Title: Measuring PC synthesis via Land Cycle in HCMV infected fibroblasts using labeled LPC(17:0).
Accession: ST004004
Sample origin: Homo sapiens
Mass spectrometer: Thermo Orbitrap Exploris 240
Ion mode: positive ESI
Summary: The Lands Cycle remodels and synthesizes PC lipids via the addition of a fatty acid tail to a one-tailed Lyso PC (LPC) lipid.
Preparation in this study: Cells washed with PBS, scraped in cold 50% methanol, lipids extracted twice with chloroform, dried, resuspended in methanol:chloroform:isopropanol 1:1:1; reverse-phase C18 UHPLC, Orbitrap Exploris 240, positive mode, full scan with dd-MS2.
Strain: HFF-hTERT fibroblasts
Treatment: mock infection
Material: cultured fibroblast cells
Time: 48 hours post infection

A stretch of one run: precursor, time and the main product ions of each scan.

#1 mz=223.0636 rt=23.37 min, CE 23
peaks <- data.frame(peak_mz = c(50.8945, 209.0470, 223.0630),
  i = c(18, 19, 100))

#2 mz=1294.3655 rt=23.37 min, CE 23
peaks <- data.frame(peak_mz = c(202.0889, 228.9670, 303.7837, 465.8663, 594.3317, 712.8353),
  i = c(100, 85, 58, 50, 57, 56))

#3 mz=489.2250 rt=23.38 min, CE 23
peaks <- data.frame(peak_mz = c(55.9953, 77.1093, 183.9736, 202.0890, 228.9638, 288.0413, 332.0866, 418.9968, 489.2243),
  i = c(5, 6, 6, 12, 11, 6, 6, 6, 100))

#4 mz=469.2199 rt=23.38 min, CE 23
peaks <- data.frame(peak_mz = c(50.0223, 67.9412, 228.9579, 228.9704, 281.2697, 469.2198),
  i = c(31, 32, 44, 48, 30, 100))

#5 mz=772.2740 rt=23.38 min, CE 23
peaks <- data.frame(peak_mz = c(80.9478, 135.1135, 196.0126, 241.0440, 291.0709, 292.8289, 306.7472, 417.5023, 448.3812, 488.3694, 722.0462),
  i = c(100, 69, 73, 72, 74, 72, 72, 88, 79, 71, 80))

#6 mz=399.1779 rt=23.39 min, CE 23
peaks <- data.frame(peak_mz = c(77.9115, 331.3496, 375.4173, 399.1775),
  i = c(2, 2, 2, 100))

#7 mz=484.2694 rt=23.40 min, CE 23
peaks <- data.frame(peak_mz = c(88.9780, 228.9640, 288.2973, 407.0099, 474.9420, 475.3460, 484.2750),
  i = c(26, 32, 25, 29, 27, 28, 100))

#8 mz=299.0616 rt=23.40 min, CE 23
peaks <- data.frame(peak_mz = c(50.9889, 112.8898, 146.1110, 148.8879, 225.1275, 281.1610),
  i = c(64, 67, 56, 57, 100, 56))

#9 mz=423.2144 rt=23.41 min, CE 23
peaks <- data.frame(peak_mz = c(71.0471, 119.0040, 136.1022, 164.1800, 197.2023, 404.9762, 423.2137),
  i = c(7, 6, 5, 6, 5, 6, 100))

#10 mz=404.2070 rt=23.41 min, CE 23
peaks <- data.frame(peak_mz = c(70.9420, 92.9543, 297.6860, 354.9415),
  i = c(78, 78, 70, 100))

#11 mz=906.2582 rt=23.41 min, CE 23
peaks <- data.frame(peak_mz = c(107.9671, 202.0889, 355.0709, 429.0886, 508.3081, 597.6657, 641.6628, 847.4039),
  i = c(42, 72, 76, 100, 46, 43, 47, 50))

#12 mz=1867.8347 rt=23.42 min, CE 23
peaks <- data.frame(peak_mz = c(387.1049),
  i = c(100))
